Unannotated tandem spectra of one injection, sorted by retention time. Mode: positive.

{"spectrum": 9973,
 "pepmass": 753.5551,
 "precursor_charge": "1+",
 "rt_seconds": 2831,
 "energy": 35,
 "data": {"239.884": 1151, "259.235": 994, "319.172": 1046, "337.406": 1731, "380.086": 2138, "395.395": 1186, "405.260": 1448, "461.224": 2264, "479.006": 1826, "487.263": 2201, "489.129": 2522, "497.438": 1411, "501.029": 2189, "502.158": 3020, "513.257": 2098, "519.312": 1699, "565.595": 1227, "570.441": 1426, "581.187": 776, "581.871": 951, "609.513": 901, "612.148": 1815, "615.136": 1573, "650.379": 1128, "666.295": 1011, "674.950": 876, "678.366": 976, "687.386": 1199, "689.561": 1098, "717.238": 2268, "720.957": 1567, "722.636": 3073, "723.793": 6464, "724.772": 2080, "735.472": 9999, "737.006": 1694}}

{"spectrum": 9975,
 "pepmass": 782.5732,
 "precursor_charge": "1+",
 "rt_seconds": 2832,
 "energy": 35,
 "data": {"411.106": 466, "443.401": 1235, "477.440": 1792, "502.312": 9833, "503.029": 1326, "513.562": 722, "520.379": 9999, "763.893": 1925}}

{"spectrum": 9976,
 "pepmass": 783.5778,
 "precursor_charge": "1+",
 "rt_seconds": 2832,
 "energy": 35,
 "data": {"415.082": 944, "501.240": 404, "502.301": 9999, "503.241": 3215, "520.279": 4775, "520.952": 1814, "595.725": 518, "599.584": 1521, "645.622": 404}}

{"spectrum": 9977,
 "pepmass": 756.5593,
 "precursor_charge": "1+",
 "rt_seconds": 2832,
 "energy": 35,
 "data": {"297.212": 759, "304.971": 1719, "346.152": 838, "362.971": 1360, "376.375": 1767, "417.174": 1171, "420.300": 948, "478.255": 1631, "490.769": 1711, "496.439": 4216, "500.333": 9999, "559.449": 789, "573.451": 1488, "576.305": 638, "593.491": 834, "616.454": 696, "677.336": 2534, "678.645": 2020, "685.193": 1045, "701.127": 1233, "711.926": 760, "737.867": 1957, "738.544": 5512}}

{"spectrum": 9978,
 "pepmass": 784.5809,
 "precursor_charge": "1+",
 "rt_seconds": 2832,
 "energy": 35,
 "data": {"349.770": 1617, "387.270": 1297, "441.734": 665, "477.524": 3405, "478.543": 959, "486.159": 516, "490.317": 408, "501.731": 915, "502.507": 666, "504.578": 622, "520.343": 774, "522.531": 750, "531.477": 403, "533.325": 820, "554.638": 1919, "601.434": 475, "643.458": 9999, "671.254": 1681, "766.546": 1269}}

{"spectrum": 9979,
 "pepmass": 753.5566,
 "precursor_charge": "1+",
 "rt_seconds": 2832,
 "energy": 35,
 "data": {"278.174": 1001, "352.283": 1009, "356.735": 2905, "393.300": 1869, "477.103": 8417, "478.763": 1268, "495.398": 2783, "497.251": 2553, "501.320": 3903, "502.331": 4126, "513.652": 1209, "521.383": 1587, "540.562": 1282, "544.232": 989, "573.607": 1991, "578.107": 1327, "591.455": 1009, "600.633": 1669, "623.203": 1526, "641.128": 1179, "675.414": 3679, "694.910": 1732, "699.451": 1082, "707.938": 2646, "709.755": 3535, "710.428": 1009, "717.624": 1267, "723.148": 8485, "723.915": 4516, "726.630": 1682, "731.054": 1352, "735.112": 9999, "735.905": 2190, "736.606": 2676, "738.534": 1097, "739.375": 1324}}

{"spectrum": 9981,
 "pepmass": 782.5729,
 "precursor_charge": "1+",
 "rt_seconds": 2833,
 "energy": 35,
 "data": {"381.357": 523, "385.265": 570, "443.357": 1307, "502.492": 9999, "520.331": 5180, "580.802": 2307, "667.059": 503, "725.519": 951, "739.520": 401}}

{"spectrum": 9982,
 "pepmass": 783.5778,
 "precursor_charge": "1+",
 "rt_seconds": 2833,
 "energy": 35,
 "data": {"447.322": 488, "477.733": 710, "502.430": 9999, "503.341": 1501, "520.442": 3718, "521.468": 549, "599.402": 514, "600.319": 635, "621.552": 626}}

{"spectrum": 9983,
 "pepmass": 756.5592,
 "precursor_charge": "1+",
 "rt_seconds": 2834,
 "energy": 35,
 "data": {"352.040": 583, "363.263": 1215, "419.258": 1616, "432.240": 934, "441.231": 934, "459.196": 756, "478.486": 2929, "481.041": 1689, "489.774": 1463, "495.928": 2768, "496.569": 4589, "499.078": 1822, "500.451": 9999, "518.150": 2134, "559.599": 935, "576.661": 583, "611.978": 934, "616.130": 7900, "702.900": 1911, "720.178": 2434, "729.443": 2309, "738.390": 2265, "741.090": 579}}

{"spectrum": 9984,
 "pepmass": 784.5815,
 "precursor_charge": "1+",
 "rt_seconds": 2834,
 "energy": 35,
 "data": {"319.344": 653, "340.340": 712, "444.030": 1130, "477.423": 1462, "502.429": 6015, "504.351": 1189, "507.520": 838, "520.483": 702, "521.681": 1452, "522.359": 3139, "573.517": 896, "601.107": 1473, "622.475": 2820, "628.706": 825, "643.434": 9999, "748.455": 1643, "752.460": 1675, "756.311": 1068, "760.396": 1828, "761.373": 855, "766.385": 4531}}

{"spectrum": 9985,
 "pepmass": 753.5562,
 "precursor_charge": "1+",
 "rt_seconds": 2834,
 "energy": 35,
 "data": {"311.294": 1459, "319.378": 3654, "326.794": 2104, "333.242": 2712, "352.376": 1459, "360.242": 2215, "384.877": 1393, "405.348": 5322, "410.940": 1938, "479.277": 2270, "485.108": 6147, "497.290": 3432, "501.242": 4519, "502.400": 6410, "503.511": 3230, "530.184": 1846, "592.677": 2612, "615.308": 1228, "631.575": 2817, "633.564": 3012, "641.913": 1778, "651.315": 1799, "661.521": 1839, "665.488": 1664, "681.487": 1359, "695.102": 3239, "702.813": 1493, "710.133": 1999, "717.580": 2069, "722.670": 7514, "723.318": 2099, "724.087": 2436, "725.310": 6967, "731.966": 1966, "735.416": 9999, "736.484": 1187}}

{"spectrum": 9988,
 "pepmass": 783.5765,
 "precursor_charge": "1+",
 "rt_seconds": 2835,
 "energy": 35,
 "data": {"403.339": 651, "477.326": 697, "502.259": 9999, "503.324": 3442, "520.329": 8490, "521.322": 742, "599.613": 464, "600.516": 1218, "655.051": 1153, "739.667": 458}}

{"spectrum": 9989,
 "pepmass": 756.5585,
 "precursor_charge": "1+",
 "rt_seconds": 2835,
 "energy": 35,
 "data": {"356.785": 1169, "390.085": 1178, "419.401": 755, "448.356": 1179, "478.454": 2001, "496.359": 5566, "500.373": 9999, "502.596": 693, "518.525": 471, "523.263": 1150, "531.516": 470, "545.246": 760, "573.504": 4130, "584.449": 910, "615.112": 3486, "657.558": 471, "712.888": 540, "738.428": 1070, "739.161": 810, "741.692": 1206}}

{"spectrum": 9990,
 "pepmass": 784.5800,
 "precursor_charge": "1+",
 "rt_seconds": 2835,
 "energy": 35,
 "data": {"368.328": 420, "387.412": 1046, "396.888": 1018, "471.283": 1047, "477.576": 1030, "488.344": 2313, "493.283": 578, "502.316": 2107, "503.278": 447, "504.491": 4572, "518.835": 590, "520.323": 2035, "521.578": 1384, "528.520": 2420, "543.616": 551, "544.508": 862, "553.709": 1514, "599.417": 498, "625.587": 1319, "643.419": 9999, "670.355": 733, "738.721": 488, "757.313": 2448, "761.069": 1426, "766.185": 9042, "772.528": 1643}}

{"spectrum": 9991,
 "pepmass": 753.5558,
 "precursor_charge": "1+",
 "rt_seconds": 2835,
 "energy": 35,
 "data": {"295.136": 1110, "319.277": 2439, "335.391": 1346, "364.997": 1404, "402.195": 1631, "410.959": 1800, "411.663": 1015, "477.544": 1736, "497.333": 1044, "498.847": 1058, "501.061": 2903, "502.186": 2666, "518.485": 2049, "526.395": 964, "582.677": 1703, "583.463": 1427, "585.725": 973, "589.611": 1285, "598.119": 2746, "607.440": 1265, "613.785": 1360, "648.962": 1632, "662.638": 1531, "665.595": 1045, "675.056": 1385, "681.811": 973, "710.656": 1860, "718.312": 1987, "721.728": 2398, "723.073": 9999, "723.850": 3618, "724.825": 1784, "731.574": 1902, "734.451": 985, "735.377": 9306, "738.283": 1922}}

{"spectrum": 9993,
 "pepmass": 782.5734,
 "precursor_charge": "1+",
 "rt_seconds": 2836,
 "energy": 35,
 "data": {"243.962": 575, "349.214": 757, "443.508": 768, "502.308": 9999, "503.257": 1743, "520.450": 3703, "559.462": 415, "599.566": 1329, "723.309": 528, "765.500": 656}}

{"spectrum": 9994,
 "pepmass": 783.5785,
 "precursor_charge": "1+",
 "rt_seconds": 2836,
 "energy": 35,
 "data": {"317.051": 535, "477.950": 2009, "494.346": 843, "502.429": 9999, "503.375": 643, "520.433": 4550, "545.316": 1205, "765.681": 613}}

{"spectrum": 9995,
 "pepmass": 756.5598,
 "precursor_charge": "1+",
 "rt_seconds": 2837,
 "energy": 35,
 "data": {"248.296": 1700, "261.064": 1387, "378.980": 436, "389.461": 2925, "426.493": 2527, "469.463": 1557, "476.549": 710, "478.538": 2883, "496.318": 7455, "500.324": 9999, "501.589": 2671, "502.360": 712, "503.117": 1377, "513.385": 1748, "518.291": 6855, "525.464": 1267, "534.116": 618, "545.322": 1599, "559.345": 4152, "573.501": 2783, "615.231": 2868, "695.264": 1327, "700.886": 521, "719.269": 3542, "724.457": 3066}}

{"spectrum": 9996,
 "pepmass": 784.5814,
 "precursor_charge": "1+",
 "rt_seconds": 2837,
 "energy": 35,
 "data": {"339.228": 4462, "362.276": 1972, "387.158": 1413, "438.006": 1333, "477.119": 5341, "479.479": 2272, "501.465": 535, "502.359": 1732, "503.682": 9662, "504.357": 591, "520.168": 3357, "521.647": 2458, "522.295": 2073, "580.907": 770, "599.225": 2340, "600.146": 3318, "625.689": 1656, "643.252": 9999, "644.009": 3857, "650.439": 1127, "656.768": 3935, "671.549": 2340, "672.182": 431, "686.605": 1869, "738.750": 3083, "748.463": 3242, "766.286": 3935}}

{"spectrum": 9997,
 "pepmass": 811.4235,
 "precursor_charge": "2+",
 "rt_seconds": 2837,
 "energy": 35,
 "data": {"666.053": 1296, "679.882": 3066, "680.572": 2812, "722.633": 1232, "736.606": 9999, "737.476": 2267, "787.844": 942, "788.730": 1174, "793.169": 806, "794.084": 471, "801.730": 581, "1065.577": 720, "1066.576": 405, "1164.565": 1734, "1165.583": 953, "1221.579": 710, "1222.556": 411}}

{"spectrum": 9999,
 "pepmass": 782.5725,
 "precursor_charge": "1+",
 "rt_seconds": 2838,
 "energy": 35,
 "data": {"502.313": 9999, "503.160": 826, "520.253": 6108, "599.631": 4211, "722.787": 441, "763.517": 800, "764.443": 1985}}

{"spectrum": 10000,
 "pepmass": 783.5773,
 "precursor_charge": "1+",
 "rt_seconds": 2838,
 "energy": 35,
 "data": {"443.792": 534, "502.370": 9999, "503.301": 1955, "520.274": 5405, "521.252": 990, "599.557": 1671, "765.119": 1307}}

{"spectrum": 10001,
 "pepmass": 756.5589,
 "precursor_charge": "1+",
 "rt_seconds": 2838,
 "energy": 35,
 "data": {"273.296": 571, "282.995": 1562, "309.265": 521, "397.737": 1012, "478.508": 6298, "480.046": 2820, "496.316": 9999, "500.185": 5600, "501.978": 909, "518.381": 2563, "543.542": 832, "545.599": 3188, "550.429": 625, "559.478": 1083, "573.456": 1584, "575.690": 964, "577.687": 859, "583.444": 1093, "595.171": 496, "608.016": 989, "614.892": 2157, "615.506": 4714, "635.636": 598, "667.265": 1015, "703.413": 857, "712.269": 2295, "729.277": 1170, "731.591": 729, "737.800": 676, "738.548": 2142}}

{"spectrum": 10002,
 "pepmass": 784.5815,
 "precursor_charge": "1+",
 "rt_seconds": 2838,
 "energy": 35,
 "data": {"326.713": 2466, "387.469": 2257, "388.300": 1986, "478.032": 1653, "502.361": 840, "503.404": 3913, "504.491": 771, "516.146": 696, "520.174": 1719, "521.124": 2116, "575.412": 998, "609.144": 1057, "631.850": 953, "643.532": 9999, "645.267": 501, "648.318": 531, "672.524": 998, "686.628": 732, "723.292": 534, "757.706": 589, "758.850": 592, "760.524": 1810, "766.323": 2651}}

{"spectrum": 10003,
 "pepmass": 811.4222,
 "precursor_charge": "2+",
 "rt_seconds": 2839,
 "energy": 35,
 "data": {"666.077": 1072, "679.836": 2627, "680.572": 3252, "722.648": 1091, "728.217": 539, "736.554": 9999, "737.484": 1822, "787.850": 747, "788.528": 1212, "793.240": 805, "801.804": 540, "1065.438": 809, "1164.500": 1384, "1165.581": 854, "1221.575": 671, "1222.543": 478}}

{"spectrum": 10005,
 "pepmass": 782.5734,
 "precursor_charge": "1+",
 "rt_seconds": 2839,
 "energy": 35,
 "data": {"395.265": 3635, "407.220": 648, "455.054": 1169, "477.516": 4108, "500.177": 1274, "502.326": 9999, "520.320": 7612, "597.630": 1227, "599.377": 2575}}

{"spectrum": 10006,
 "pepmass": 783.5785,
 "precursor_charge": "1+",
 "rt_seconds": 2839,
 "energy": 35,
 "data": {"405.987": 923, "500.261": 796, "502.356": 9999, "503.673": 1527, "520.365": 9286, "521.506": 3427, "599.374": 1819, "600.627": 666, "616.690": 1416, "651.472": 1007, "690.992": 805, "730.192": 668, "750.665": 854}}

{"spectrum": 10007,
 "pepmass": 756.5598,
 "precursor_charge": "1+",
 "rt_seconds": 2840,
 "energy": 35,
 "data": {"244.075": 2895, "251.296": 411, "267.187": 2571, "285.313": 1518, "395.232": 939, "406.311": 2522, "413.727": 1355, "441.542": 982, "478.414": 4670, "494.358": 1546, "496.386": 7704, "500.277": 9999, "502.203": 3796, "503.309": 1511, "518.023": 817, "526.901": 2359, "527.739": 534, "530.679": 413, "545.292": 780, "559.059": 1184, "573.567": 4260, "575.863": 534, "583.496": 1636, "592.511": 575, "600.791": 413, "606.324": 709, "606.956": 454, "615.422": 4206, "663.612": 1185, "712.278": 1023, "730.662": 2016, "738.030": 3418}}

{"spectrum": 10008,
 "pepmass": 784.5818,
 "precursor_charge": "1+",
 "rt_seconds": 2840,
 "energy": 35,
 "data": {"232.949": 1087, "259.178": 455, "331.243": 602, "367.367": 1280, "387.212": 1023, "502.398": 3857, "503.299": 9999, "504.429": 5532, "507.457": 3115, "520.147": 1340, "522.532": 1921, "529.741": 2207, "561.894": 2805, "600.952": 1406, "643.490": 9452, "655.394": 1987, "668.591": 3203, "681.579": 3994, "689.398": 908, "723.436": 771, "724.208": 1155, "751.957": 4067, "757.461": 2229, "766.720": 1656, "770.590": 1821}}

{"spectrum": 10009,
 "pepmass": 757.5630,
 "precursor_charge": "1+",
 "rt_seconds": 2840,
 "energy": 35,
 "data": {"285.176": 599, "408.368": 601, "442.524": 427, "478.353": 5336, "479.311": 1197, "488.513": 1120, "496.346": 9999, "497.276": 4299, "500.514": 6420, "501.496": 4077, "502.601": 1715, "518.376": 2212, "546.527": 1146, "573.580": 1483, "574.725": 1482, "584.532": 1787, "595.072": 1026, "615.318": 666, "624.058": 484, "658.585": 1162, "731.513": 1542, "735.487": 950, "739.187": 2417, "739.829": 659, "742.165": 803}}

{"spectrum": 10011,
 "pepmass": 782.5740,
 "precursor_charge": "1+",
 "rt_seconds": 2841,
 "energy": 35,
 "data": {"269.104": 466, "319.329": 781, "502.352": 9999, "520.334": 1434, "559.162": 1028, "599.751": 2910, "618.499": 1822, "641.922": 506, "690.038": 1310, "697.247": 1045, "722.713": 850, "750.401": 456, "760.739": 527, "764.642": 413}}

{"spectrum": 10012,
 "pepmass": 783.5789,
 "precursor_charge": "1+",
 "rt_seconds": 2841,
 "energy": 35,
 "data": {"464.382": 515, "477.981": 666, "502.385": 9999, "520.399": 5102, "521.269": 1172, "651.855": 647, "730.354": 726}}

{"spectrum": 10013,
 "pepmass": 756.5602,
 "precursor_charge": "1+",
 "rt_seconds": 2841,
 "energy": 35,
 "data": {"295.174": 551, "334.677": 646, "362.165": 2544, "436.998": 862, "441.124": 1022, "468.873": 865, "478.224": 4814, "482.277": 583, "494.300": 652, "496.297": 9999, "500.306": 5043, "527.372": 2885, "531.193": 1888, "545.263": 2198, "551.300": 452, "559.490": 2893, "571.517": 1130, "583.439": 418, "589.081": 1568, "614.529": 931, "615.704": 3459, "627.802": 2549, "657.141": 557, "688.756": 2693, "723.958": 1088, "738.728": 737, "739.818": 577}}

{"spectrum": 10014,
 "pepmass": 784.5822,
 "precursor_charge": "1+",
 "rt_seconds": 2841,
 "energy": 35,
 "data": {"234.978": 1098, "387.103": 2636, "389.471": 857, "500.653": 676, "502.409": 2639, "503.341": 9896, "504.386": 4743, "507.225": 2456, "519.234": 2151, "521.467": 5004, "522.560": 4929, "533.317": 3039, "543.673": 4663, "561.401": 1166, "564.877": 1344, "575.697": 2320, "600.461": 1647, "625.277": 4685, "641.268": 677, "643.560": 9999, "645.837": 1068, "669.770": 1640, "688.259": 978, "725.672": 6049, "738.532": 557, "758.329": 2171, "766.415": 9169}}

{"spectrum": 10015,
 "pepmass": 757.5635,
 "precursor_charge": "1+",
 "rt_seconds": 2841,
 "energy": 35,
 "data": {"263.133": 572, "469.091": 568, "478.262": 9999, "496.195": 4982, "500.341": 5258, "501.391": 2121, "545.494": 1139, "573.513": 1099, "575.464": 416, "584.615": 463, "597.461": 637, "615.454": 478, "704.285": 447, "731.514": 818, "732.441": 866, "738.202": 969, "739.850": 1846, "740.522": 946}}

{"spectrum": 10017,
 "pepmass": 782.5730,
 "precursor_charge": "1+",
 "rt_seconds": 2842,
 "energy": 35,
 "data": {"477.437": 6240, "501.998": 947, "502.599": 9999, "510.494": 1922, "520.493": 6542, "599.419": 1493, "710.878": 2595, "754.213": 2291}}

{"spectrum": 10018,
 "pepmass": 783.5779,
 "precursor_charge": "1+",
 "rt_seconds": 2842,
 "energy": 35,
 "data": {"375.309": 1080, "500.488": 542, "502.358": 9999, "503.134": 910, "520.388": 5405, "521.241": 2029, "599.568": 1717, "694.407": 1472, "756.645": 518, "766.015": 518}}

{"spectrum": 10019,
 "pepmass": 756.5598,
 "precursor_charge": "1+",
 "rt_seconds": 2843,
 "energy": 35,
 "data": {"335.040": 449, "371.728": 486, "373.207": 1239, "444.999": 1031, "453.514": 1067, "478.518": 1258, "479.449": 748, "494.152": 889, "496.241": 6010, "500.358": 9999, "502.576": 734, "505.395": 893, "525.632": 570, "527.465": 947, "544.688": 821, "545.462": 2534, "573.665": 2467, "583.446": 944, "594.427": 832, "595.561": 762, "615.628": 1361, "723.852": 1042, "727.219": 922, "737.712": 2246}}

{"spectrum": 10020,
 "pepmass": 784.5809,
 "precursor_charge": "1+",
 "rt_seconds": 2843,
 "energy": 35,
 "data": {"254.121": 2322, "271.045": 1335, "444.472": 3169, "451.245": 784, "477.820": 3083, "503.431": 9999, "504.441": 2688, "520.396": 8266, "521.389": 4946, "573.509": 908, "574.525": 436, "600.561": 482, "601.673": 1129, "643.521": 5551, "671.176": 531, "671.793": 953, "699.979": 926, "738.342": 483, "741.358": 1101, "748.496": 4445, "761.258": 908, "766.331": 412}}

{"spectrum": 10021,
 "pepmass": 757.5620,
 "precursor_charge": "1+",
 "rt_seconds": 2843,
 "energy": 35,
 "data": {"250.208": 527, "285.312": 614, "333.224": 583, "335.166": 975, "357.295": 464, "369.113": 1194, "478.300": 3562, "478.905": 1512, "479.733": 432, "494.289": 1133, "496.403": 9911, "497.540": 1431, "500.406": 9999, "501.350": 6288, "503.214": 856, "519.205": 496, "577.193": 584, "616.417": 1289, "725.058": 1500, "726.283": 1405, "738.990": 2293, "741.252": 1082}}

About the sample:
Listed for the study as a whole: Allium tuberosum, Allium fistulosum x Allium tuberosum, Allium fistulosum, blank sample
Mass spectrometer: LTQ-FT (Thermo Fisher Scientific)
This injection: tissue: leaf; cultivar: Nakamidori; organism: Allium fistulosum x Allium tuberosum
Project: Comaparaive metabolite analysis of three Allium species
